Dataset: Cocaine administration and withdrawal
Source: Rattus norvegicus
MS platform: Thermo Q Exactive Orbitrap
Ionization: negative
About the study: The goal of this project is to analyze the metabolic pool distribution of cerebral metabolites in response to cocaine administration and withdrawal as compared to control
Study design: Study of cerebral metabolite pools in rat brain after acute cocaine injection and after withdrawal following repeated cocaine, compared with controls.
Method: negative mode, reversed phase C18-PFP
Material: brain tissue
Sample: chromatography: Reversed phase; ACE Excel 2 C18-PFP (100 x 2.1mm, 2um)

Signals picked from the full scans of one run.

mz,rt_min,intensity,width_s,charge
874.4,5.23,2.4e4,4,-
663.3,5.23,2.1e4,2,1
184.1,5.23,2.0e4,4,-
628.6,5.23,1.3e4,4,-
999.7,5.23,1.2e4,3,-
926.2,5.23,1.1e4,3,-
992.5,5.23,8.8e3,6,-
674.9,5.23,8.8e3,2,-
598.7,5.23,7.9e3,3,-
187.2,5.23,7.5e3,4,-
512.6,5.23,6.5e3,5,-
933.2,5.23,5.7e3,6,-
296.3,5.24,3.3e4,2,-
887.3,5.24,2.4e4,4,-
405.4,5.24,1.5e4,2,-
822.7,5.24,1.5e4,3,-
962.4,5.24,1.4e4,2,-
931.5,5.24,1.4e4,3,-
464.1,5.24,1.3e4,2,-
206.9,5.24,1.3e4,3,-
857.9,5.24,1.2e4,2,-
655.9,5.24,1.1e4,2,-
669.3,5.24,1.0e4,4,1
936.1,5.24,9.4e3,2,-
745.3,5.24,8.1e3,2,-
302.4,5.24,8.1e3,2,-
477.2,5.24,7.7e3,9,-
883.2,5.24,6.9e3,5,-
672.7,5.24,6.7e3,10,-
709.4,5.24,6.6e3,4,-
910.0,5.24,5.7e3,4,-
581.0,5.25,3.6e4,2,-
475.2,5.25,3.5e4,3,-
365.1,5.25,2.7e4,2,-
886.9,5.25,2.5e4,2,-
238.2,5.25,2.3e4,2,-
810.0,5.25,2.2e4,6,-
435.3,5.25,2.1e4,2,-
686.4,5.25,1.9e4,2,-
437.5,5.25,1.6e4,2,-
